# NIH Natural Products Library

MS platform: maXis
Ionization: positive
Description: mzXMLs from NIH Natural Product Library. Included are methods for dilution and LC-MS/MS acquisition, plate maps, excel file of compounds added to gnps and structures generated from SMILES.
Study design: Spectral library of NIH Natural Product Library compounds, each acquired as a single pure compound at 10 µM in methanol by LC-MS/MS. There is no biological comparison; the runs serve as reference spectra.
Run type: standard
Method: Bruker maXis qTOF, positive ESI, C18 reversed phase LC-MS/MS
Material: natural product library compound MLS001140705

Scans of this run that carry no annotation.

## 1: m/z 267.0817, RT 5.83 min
98.984 100; 99.013 8; 208.125 10; 236.142 9

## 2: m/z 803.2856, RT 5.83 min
129.988 6; 146.071 6; 173.079 6; 226.956 7; 280.898 8; 297.062 6; 325.361 6; 346.238 7; 382.135 6; 395.873 9; 537.390 100; 538.395 28; 539.396 18; 555.774 7

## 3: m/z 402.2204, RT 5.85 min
163.036 23; 197.234 8; 203.110 25; 212.103 15; 221.130 14; 221.909 10; 258.065 15; 282.956 14; 283.264 100; 284.264 90; 304.059 14; 321.117 19; 335.002 13; 359.276 21

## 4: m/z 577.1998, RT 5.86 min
142.937 75; 149.027 62; 158.960 72; 194.943 72; 203.008 67; 204.904 70; 224.953 100; 240.953 69; 308.948 66; 324.955 64; 415.186 64; 539.164 61; 556.666 85; 574.839 79

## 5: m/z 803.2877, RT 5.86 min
158.965 18; 220.087 28; 226.954 21; 230.110 19; 288.196 24; 290.166 24; 341.819 20; 403.173 18; 426.826 27; 459.849 18; 537.391 100; 538.388 63; 567.121 18; 629.870 19

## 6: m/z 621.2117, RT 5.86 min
218.960 59; 240.953 52; 241.967 42; 261.137 53; 271.150 45; 283.120 52; 289.150 45; 290.115 44; 383.131 54; 409.145 58; 457.177 44; 537.386 100; 578.323 44; 619.399 44

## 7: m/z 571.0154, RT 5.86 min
94.958 39; 131.077 55; 149.025 62; 158.965 47; 235.114 48; 252.058 56; 267.077 100; 290.153 43; 296.897 54; 298.119 38; 341.098 40; 408.892 49; 444.126 40; 569.329 66

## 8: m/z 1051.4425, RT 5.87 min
107.964 11; 224.771 7; 226.954 8; 301.151 8; 357.147 8; 381.679 7; 462.884 9; 537.392 100; 538.395 49; 539.393 11; 745.797 8; 776.634 7; 787.520 8; 969.931 9

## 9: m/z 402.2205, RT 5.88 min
102.086 23; 107.068 11; 115.097 24; 129.046 23; 135.118 31; 210.829 23; 231.977 20; 283.201 30; 283.262 100; 284.268 70; 285.278 21; 341.234 15; 368.876 13; 390.423 30

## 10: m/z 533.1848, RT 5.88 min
99.136 100; 106.002 77; 141.053 73; 194.909 79; 196.937 79; 207.129 79; 248.927 66; 256.099 75; 268.913 96; 287.143 73; 294.023 73; 323.976 61; 344.189 86; 466.191 80

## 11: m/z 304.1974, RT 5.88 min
107.081 43; 124.117 43; 142.069 28; 149.025 33; 212.238 100; 214.244 43; 235.076 44; 238.798 5; 256.252 36

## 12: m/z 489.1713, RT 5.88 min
136.945 53; 232.253 55; 233.063 80; 260.119 77; 291.031 55; 365.143 100; 365.169 70; 368.134 61; 402.709 55; 410.148 67; 436.176 63; 445.906 58; 452.220 56; 487.336 52

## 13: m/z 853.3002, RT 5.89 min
174.943 51; 324.159 42; 338.102 100; 338.786 47; 399.151 41; 431.128 41; 435.885 43; 472.897 46; 570.619 45; 603.132 43; 620.474 40; 635.336 42; 700.344 42; 808.989 43

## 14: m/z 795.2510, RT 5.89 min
242.922 19; 317.986 28; 361.160 19; 406.926 27; 481.375 25; 508.878 24; 525.252 18; 537.394 100; 538.393 78; 565.775 20; 581.020 22; 633.005 26; 793.516 25; 793.532 44

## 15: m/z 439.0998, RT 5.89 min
142.066 67; 157.077 10; 158.082 20; 256.097 29; 257.105 100; 258.108 26; 259.121 9; 268.101 7; 271.121 28; 281.104 14; 283.121 80; 284.123 13; 300.147 15; 326.131 23

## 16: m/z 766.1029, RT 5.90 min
212.115 22; 256.099 24; 271.123 100; 355.189 45; 371.157 22; 397.145 32; 412.178 38; 413.179 44; 417.163 19; 424.183 28; 426.195 39; 496.247 43; 497.254 21; 537.391 24

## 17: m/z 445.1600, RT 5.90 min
97.001 100; 120.043 84; 133.099 75; 135.076 84; 210.959 96; 220.134 80; 256.093 69; 256.236 53; 260.102 64; 270.122 53; 286.118 78; 345.841 73; 358.159 64; 361.137 60

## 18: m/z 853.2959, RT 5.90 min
209.119 98; 261.153 92; 335.194 75; 337.112 79; 337.212 91; 341.175 89; 371.092 100; 373.169 85; 516.322 77; 574.208 83; 675.600 98; 700.749 85; 770.560 77; 777.942 98

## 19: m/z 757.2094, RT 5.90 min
158.974 66; 170.088 69; 314.986 100; 338.940 63; 372.185 80; 372.950 68; 375.221 64; 451.826 63; 467.885 63; 474.833 66; 539.181 59; 604.755 59; 697.013 85; 712.367 59

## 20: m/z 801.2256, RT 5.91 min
299.953 46; 358.069 38; 371.153 53; 377.070 39; 428.841 52; 460.924 39; 537.399 100; 538.397 53; 539.376 40; 540.120 55; 541.101 41; 583.320 45; 706.075 47; 784.969 55

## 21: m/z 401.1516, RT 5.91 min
102.940 29; 142.064 47; 158.959 28; 162.132 40; 185.005 40; 188.992 34; 212.062 55; 259.996 52; 273.110 52; 283.260 100; 284.256 45; 285.277 38; 320.108 31; 395.967 31

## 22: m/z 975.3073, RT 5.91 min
191.113 20; 202.192 27; 209.142 29; 230.137 20; 293.102 24; 361.149 21; 446.523 22; 458.211 27; 461.224 38; 462.231 52; 463.232 21; 537.390 100; 538.395 57; 757.670 23

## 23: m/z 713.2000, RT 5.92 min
98.920 79; 107.972 81; 155.068 85; 157.955 100; 251.044 79; 260.125 91; 263.952 70; 290.142 85; 322.244 74; 331.894 70; 371.176 70; 463.260 74; 601.417 75; 686.336 89

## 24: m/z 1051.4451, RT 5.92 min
148.952 7; 334.837 5; 353.190 6; 429.822 6; 442.190 6; 450.887 6; 467.907 5; 497.724 6; 536.334 6; 537.391 100; 538.400 24; 539.395 11; 742.148 8; 767.883 6

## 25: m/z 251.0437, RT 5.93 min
98.975 30; 103.056 35; 105.066 37; 133.065 100; 134.014 21; 134.070 28; 149.056 30; 180.001 31; 180.076 32; 194.912 20; 198.914 25; 222.096 29; 224.135 38

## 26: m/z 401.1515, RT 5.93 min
133.063 89; 134.070 11; 162.010 41; 162.989 42; 179.849 50; 196.773 5; 218.116 40; 247.237 48; 249.920 36; 268.720 34; 283.262 100; 284.283 54; 300.112 32

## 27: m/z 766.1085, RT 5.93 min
218.101 36; 271.121 89; 283.116 62; 284.142 40; 306.810 35; 329.252 35; 355.195 49; 397.159 35; 407.179 48; 412.186 60; 413.186 46; 424.186 42; 537.391 100; 538.403 40

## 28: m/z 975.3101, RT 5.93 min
322.134 44; 326.902 42; 361.803 45; 397.279 35; 407.050 46; 407.178 43; 407.208 50; 461.225 60; 505.154 48; 537.392 100; 538.390 65; 648.841 45; 718.627 40; 750.036 50

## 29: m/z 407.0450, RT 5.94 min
107.068 62; 107.083 100; 133.066 98; 146.933 76; 158.924 100; 210.032 86; 256.102 95; 257.017 57; 274.111 76; 296.160 64; 308.283 83; 337.059 76; 363.896 98; 387.146 98

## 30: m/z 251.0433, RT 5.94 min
100.017 21; 102.953 23; 105.072 100; 110.973 23; 111.075 29; 120.043 27; 133.062 91; 134.065 29; 134.084 28; 176.066 29; 199.004 24; 206.074 30; 207.038 22; 234.939 29

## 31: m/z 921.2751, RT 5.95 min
175.984 11; 296.126 9; 405.462 7; 405.947 8; 407.180 100; 408.185 31; 453.944 8; 537.392 43; 538.394 31; 539.390 19; 565.942 11; 576.056 8; 677.975 24; 789.985 23

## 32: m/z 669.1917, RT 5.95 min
155.062 60; 155.081 69; 177.097 62; 183.096 56; 224.914 54; 243.116 100; 271.147 83; 273.133 55; 278.906 60; 366.147 72; 395.861 63; 407.177 55; 425.813 58; 542.695 58

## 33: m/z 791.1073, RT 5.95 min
278.211 28; 285.093 25; 304.333 22; 366.825 17; 389.138 19; 399.011 18; 407.181 100; 408.014 17; 495.369 16; 537.385 28; 538.368 18; 613.780 19; 641.219 17; 663.175 21

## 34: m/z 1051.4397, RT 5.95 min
179.039 4; 248.977 4; 327.993 4; 353.126 4; 369.151 4; 407.186 4; 456.117 6; 532.850 4; 537.392 100; 538.395 26; 539.389 11; 540.375 12; 691.497 4; 1009.911 4

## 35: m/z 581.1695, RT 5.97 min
127.032 100; 136.929 79; 185.076 75; 185.114 71; 186.082 82; 200.106 74; 233.088 76; 271.144 66; 287.184 69; 305.171 71; 351.174 84; 372.178 91; 373.904 78; 579.323 81

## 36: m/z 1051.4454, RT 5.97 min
108.123 5; 349.255 5; 363.999 7; 371.176 5; 457.662 5; 501.137 6; 537.165 5; 537.391 100; 537.458 5; 537.682 5; 538.392 35; 539.406 12; 818.016 5; 912.001 5

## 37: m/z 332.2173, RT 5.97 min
129.877 22; 131.091 25; 240.268 100; 241.277 57; 265.115 3; 330.294 31; 330.322 19

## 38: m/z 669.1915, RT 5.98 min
121.015 87; 156.966 77; 199.080 60; 232.092 89; 262.919 58; 281.178 75; 283.097 85; 357.148 66; 358.145 75; 370.817 75; 371.158 57; 375.199 100; 473.084 58; 537.389 57

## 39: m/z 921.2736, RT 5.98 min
218.169 28; 283.134 40; 402.059 29; 405.172 47; 407.188 70; 411.948 29; 451.336 29; 495.244 32; 537.391 91; 538.403 100; 606.451 28; 677.972 72; 773.997 29; 789.989 28

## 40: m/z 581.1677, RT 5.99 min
187.058 57; 188.069 100; 200.101 68; 215.090 53; 218.078 50; 250.106 53; 262.110 46; 287.150 75; 290.944 51; 309.088 47; 343.076 61; 347.181 54; 405.050 51; 443.163 53

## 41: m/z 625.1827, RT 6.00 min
126.030 55; 155.062 70; 157.071 64; 214.134 68; 256.113 57; 271.122 82; 283.129 100; 337.195 58; 355.206 88; 357.151 62; 446.811 59; 472.094 55; 524.236 54; 587.154 72

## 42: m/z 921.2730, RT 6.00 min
149.020 29; 166.030 34; 177.167 32; 373.166 29; 405.160 42; 503.189 31; 537.393 100; 538.392 54; 585.882 32; 677.983 58; 719.452 32; 788.863 34; 789.973 45; 790.034 33

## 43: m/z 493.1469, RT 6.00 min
111.040 100; 127.035 51; 130.027 51; 157.034 54; 168.993 55; 206.060 52; 211.770 51; 232.108 52; 309.158 52; 311.188 48; 319.977 51; 351.122 53; 357.165 78; 424.165 52

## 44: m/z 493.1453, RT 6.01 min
126.065 78; 139.082 79; 140.992 71; 172.070 88; 191.100 98; 205.022 72; 217.097 74; 263.972 85; 302.742 78; 312.038 100; 365.128 90; 384.153 76; 421.220 98; 427.845 72

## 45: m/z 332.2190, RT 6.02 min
130.950 32; 132.996 9; 162.982 17; 174.974 32; 201.034 32; 219.047 38; 221.003 20; 240.270 100; 241.273 38; 250.191 11

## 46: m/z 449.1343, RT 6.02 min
111.045 35; 112.051 41; 133.060 38; 178.052 34; 178.999 40; 291.026 35; 341.109 39; 365.143 64; 366.153 45; 383.150 44; 387.190 38; 388.177 47; 405.168 66; 447.281 100

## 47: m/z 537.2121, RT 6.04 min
113.056 79; 142.064 65; 148.925 85; 180.010 64; 186.090 59; 214.067 67; 224.127 73; 266.130 80; 286.065 77; 331.003 61; 366.140 100; 369.193 76; 465.253 71; 502.358 92

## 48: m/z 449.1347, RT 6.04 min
107.966 96; 133.088 86; 163.117 80; 277.005 84; 325.052 78; 337.155 90; 339.160 82; 365.144 92; 384.161 76; 406.160 82; 419.164 76; 433.487 100; 437.179 82; 445.999 84

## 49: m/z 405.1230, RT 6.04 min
133.068 100; 155.186 46; 171.063 63; 183.045 35; 228.131 60; 252.153 52; 256.093 60; 284.264 41; 293.134 60; 359.170 51; 365.155 65; 373.300 46; 373.827 54; 403.257 49

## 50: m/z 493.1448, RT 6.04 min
170.086 50; 191.006 45; 259.109 43; 272.976 64; 322.159 47; 343.167 45; 371.175 49; 388.154 41; 415.320 45; 419.173 100; 423.159 51; 436.118 46; 439.178 75; 485.125 50

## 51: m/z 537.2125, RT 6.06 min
127.032 81; 177.053 81; 186.082 100; 198.096 81; 199.080 79; 264.817 100; 293.144 94; 321.003 94; 357.163 77; 371.142 81; 392.664 96; 492.116 94; 516.377 87; 534.332 79

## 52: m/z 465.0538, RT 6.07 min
177.005 51; 236.963 44; 248.083 52; 253.092 37; 266.952 42; 272.020 47; 277.105 48; 279.226 40; 309.021 43; 385.148 46; 403.153 53; 419.174 100; 420.177 41; 455.162 38

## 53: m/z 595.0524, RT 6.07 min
230.905 41; 342.979 29; 367.177 33; 369.147 30; 371.158 100; 373.166 50; 385.172 39; 419.178 30; 421.214 32; 466.837 46; 469.235 26; 505.343 31; 592.422 34; 593.343 28

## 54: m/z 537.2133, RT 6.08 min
107.050 57; 271.151 100; 308.018 53; 315.312 81; 333.172 79; 365.132 87; 371.150 94; 371.185 83; 376.766 74; 386.826 57; 420.234 70; 434.793 79; 475.195 62; 534.364 74

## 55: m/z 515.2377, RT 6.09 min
104.992 35; 115.023 53; 133.031 51; 143.016 100; 144.023 34; 149.127 27; 161.034 29; 249.075 30; 258.136 30; 265.105 28; 365.204 29; 372.153 31; 430.133 32; 513.302 33

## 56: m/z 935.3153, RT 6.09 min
146.981 36; 147.987 11; 221.048 19; 296.020 11; 312.149 23; 321.143 36; 342.199 13; 376.040 11; 419.182 19; 421.235 100; 422.238 25; 423.181 12; 423.232 13; 538.385 11

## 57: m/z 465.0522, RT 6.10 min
161.095 47; 211.026 44; 242.997 43; 259.914 52; 291.025 56; 312.150 45; 355.191 47; 358.062 52; 365.153 100; 383.153 51; 395.102 43; 397.122 46; 401.155 47; 419.184 55

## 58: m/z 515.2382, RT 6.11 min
104.872 38; 115.019 87; 119.018 46; 142.870 59; 143.013 100; 161.022 43; 218.955 49; 281.135 47; 283.122 40; 357.878 53; 372.160 60; 378.263 47; 402.176 59; 425.798 54

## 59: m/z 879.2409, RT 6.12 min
226.940 16; 232.906 15; 248.909 14; 361.158 17; 365.136 100; 366.141 29; 371.159 20; 430.956 12; 537.394 34; 538.397 20; 539.452 16; 627.362 15; 719.355 12; 737.290 13

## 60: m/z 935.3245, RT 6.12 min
115.978 19; 226.955 21; 267.278 21; 283.119 20; 312.146 55; 321.153 34; 372.732 24; 419.181 100; 420.184 29; 421.232 54; 422.245 28; 423.231 19; 445.130 20; 573.849 21

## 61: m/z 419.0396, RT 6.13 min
105.031 65; 146.977 65; 150.927 55; 213.064 78; 221.054 68; 257.108 55; 283.262 72; 285.125 74; 348.149 72; 349.111 55; 363.871 55; 366.187 57; 407.184 58; 416.315 100

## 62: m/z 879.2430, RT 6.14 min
110.032 12; 243.099 10; 294.038 9; 323.086 15; 334.926 9; 338.817 10; 343.932 9; 365.138 100; 366.139 23; 371.164 18; 376.361 10; 395.162 10; 537.397 26; 538.399 38

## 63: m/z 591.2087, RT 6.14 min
125.022 100; 125.091 58; 166.166 80; 189.108 92; 217.221 74; 363.818 76; 365.137 54; 371.163 62; 424.174 86; 425.301 72; 443.146 56; 446.235 66; 496.329 64; 589.391 66

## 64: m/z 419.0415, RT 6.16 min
109.067 47; 135.077 53; 144.079 40; 159.068 43; 165.032 60; 167.068 40; 228.165 40; 271.127 47; 295.110 42; 313.210 49; 331.120 45; 349.108 100; 353.842 44; 412.333 40

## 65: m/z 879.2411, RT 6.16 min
128.951 6; 142.958 6; 194.124 7; 249.836 7; 323.093 15; 365.133 100; 366.129 19; 367.010 7; 403.158 6; 440.183 7; 483.177 6; 537.395 19; 538.394 20; 539.396 8

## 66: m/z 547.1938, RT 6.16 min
115.071 83; 145.984 48; 195.113 69; 237.061 58; 271.115 42; 330.027 58; 342.663 69; 357.137 100; 357.257 46; 359.801 48; 441.074 58; 514.214 46; 544.279 57; 545.408 55

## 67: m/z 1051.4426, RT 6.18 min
262.293 2; 280.878 2; 319.133 2; 369.204 2; 371.163 3; 402.718 2; 447.248 2; 508.986 3; 526.398 2; 537.393 100; 538.399 35; 539.390 11; 540.393 4; 715.005 2

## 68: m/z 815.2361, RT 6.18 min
290.136 33; 292.235 35; 300.147 42; 317.160 33; 402.127 49; 507.165 49; 527.796 32; 537.392 100; 538.388 72; 572.884 38; 625.383 32; 729.398 32; 731.076 33; 738.229 32

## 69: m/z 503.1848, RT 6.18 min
135.016 78; 165.039 98; 223.171 96; 329.195 94; 353.067 82; 362.247 76; 381.108 67; 394.283 78; 407.340 78; 437.249 67; 447.299 78; 458.186 67; 464.178 67; 501.377 100

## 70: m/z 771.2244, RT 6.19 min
250.175 57; 331.166 50; 366.163 53; 389.205 51; 401.213 50; 492.910 44; 537.183 47; 537.395 100; 538.387 53; 573.471 52; 610.304 60; 613.322 47; 703.635 62; 767.995 45

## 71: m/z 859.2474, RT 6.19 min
106.949 65; 243.945 53; 309.273 51; 371.154 100; 462.169 50; 537.385 100; 537.420 54; 539.389 90; 553.403 57; 569.940 53; 705.976 61; 772.505 53; 852.381 53; 857.496 53

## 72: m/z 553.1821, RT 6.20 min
118.983 48; 122.949 37; 156.961 53; 162.941 37; 197.021 46; 205.138 44; 227.218 47; 263.187 43; 305.084 45; 313.174 35; 371.163 42; 452.258 38; 550.615 43; 551.352 100

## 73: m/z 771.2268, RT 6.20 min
149.957 38; 216.097 40; 226.955 43; 246.109 37; 344.351 44; 371.163 44; 375.202 38; 409.229 44; 420.213 37; 537.397 70; 538.405 72; 685.377 100; 685.442 64; 709.072 37

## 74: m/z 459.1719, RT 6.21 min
147.124 86; 189.118 92; 213.962 57; 245.029 61; 257.104 69; 322.059 63; 323.221 76; 325.199 86; 417.692 57; 421.234 67; 424.274 65; 433.180 73; 456.530 100; 457.325 86

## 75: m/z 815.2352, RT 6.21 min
120.003 24; 183.905 39; 214.918 24; 303.150 24; 335.289 29; 337.162 24; 371.168 60; 372.185 26; 398.105 35; 439.203 27; 468.445 25; 537.395 100; 538.393 40; 735.349 25

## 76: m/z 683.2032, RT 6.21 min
170.088 84; 257.135 60; 271.147 56; 279.096 55; 303.150 57; 371.159 56; 372.167 100; 392.179 61; 480.942 60; 537.386 57; 546.252 68; 597.318 70; 612.769 61; 680.458 56

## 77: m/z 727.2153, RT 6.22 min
112.053 75; 175.053 92; 184.103 77; 214.108 68; 371.155 86; 372.159 83; 375.198 90; 386.994 89; 512.909 70; 601.315 100; 640.438 90; 641.356 100; 642.356 80; 705.431 68

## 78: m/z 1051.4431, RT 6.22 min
133.985 2; 267.128 2; 315.863 3; 318.245 2; 364.086 2; 388.153 2; 480.711 2; 537.151 3; 537.393 100; 538.395 30; 538.688 2; 539.393 16; 540.392 3; 563.103 2

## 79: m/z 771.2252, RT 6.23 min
156.077 90; 255.119 69; 383.158 75; 399.959 69; 411.165 71; 419.174 100; 420.156 83; 451.780 85; 451.945 93; 493.060 71; 538.401 73; 552.303 76; 654.527 86; 685.378 73

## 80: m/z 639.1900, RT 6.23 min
117.061 90; 149.083 73; 155.061 68; 156.946 76; 158.962 87; 200.092 71; 206.932 65; 228.137 67; 287.145 75; 361.187 100; 446.785 84; 500.735 89; 538.397 75; 553.297 75

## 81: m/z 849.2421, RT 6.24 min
156.951 23; 197.111 23; 206.883 20; 278.023 18; 332.156 18; 335.122 35; 439.153 19; 537.270 21; 537.396 100; 538.396 43; 565.117 22; 656.989 19; 686.164 23; 782.686 21

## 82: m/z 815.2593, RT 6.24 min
101.061 3; 191.923 3; 270.990 4; 301.138 7; 302.144 3; 369.206 3; 370.230 3; 496.908 4; 537.391 100; 538.394 41; 539.395 16; 540.399 3; 541.540 4; 811.391 3

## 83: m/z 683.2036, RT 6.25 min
139.065 30; 156.067 34; 169.083 32; 173.081 31; 183.102 30; 199.091 33; 247.209 30; 304.128 33; 419.229 40; 435.214 37; 463.238 29; 597.314 100; 598.308 34; 633.391 29

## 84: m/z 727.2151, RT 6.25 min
129.990 56; 174.049 56; 227.128 64; 260.125 61; 298.989 79; 371.164 100; 376.050 63; 379.377 66; 385.132 64; 510.720 63; 537.413 64; 654.649 60; 710.976 57; 725.060 67

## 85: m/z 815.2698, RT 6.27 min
184.078 2; 301.141 7; 302.139 2; 370.217 3; 406.918 2; 510.361 2; 537.201 2; 537.393 100; 538.106 2; 538.308 2; 538.395 31; 539.395 13; 540.400 3; 541.405 2

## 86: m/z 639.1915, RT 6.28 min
127.044 33; 155.068 75; 169.094 35; 199.090 49; 215.089 38; 220.146 36; 235.057 34; 238.082 37; 262.109 35; 287.148 66; 391.200 44; 513.271 50; 553.295 100; 554.304 50

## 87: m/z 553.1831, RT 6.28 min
135.104 6; 143.022 7; 219.004 7; 273.903 8; 283.020 7; 287.145 16; 301.140 9; 301.168 7; 330.033 7; 400.882 7; 465.251 10; 547.630 6; 551.274 7; 551.352 100

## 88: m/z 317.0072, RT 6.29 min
126.954 33; 142.062 34; 144.960 100; 149.056 37; 162.985 56; 167.992 22; 170.068 51; 184.894 39; 223.998 37; 234.997 39; 256.106 40; 258.110 29; 272.121 36; 315.344 39

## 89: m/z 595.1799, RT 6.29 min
111.045 25; 112.049 61; 127.039 45; 155.066 33; 199.092 44; 232.094 35; 243.117 44; 303.143 25; 347.161 30; 507.766 24; 509.275 100; 510.285 28; 575.207 25; 593.324 30

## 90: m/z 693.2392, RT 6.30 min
128.949 100; 185.116 85; 339.740 85; 490.307 81; 496.607 89; 499.895 94; 503.081 83; 534.005 98; 619.544 83; 624.741 89; 633.367 96; 679.482 89; 689.412 81; 689.966 81

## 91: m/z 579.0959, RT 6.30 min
147.158 26; 204.082 21; 240.960 20; 245.073 20; 301.135 100; 302.091 24; 302.146 34; 355.014 22; 382.263 20; 485.998 21; 549.346 22; 576.377 22; 576.420 22; 577.400 20
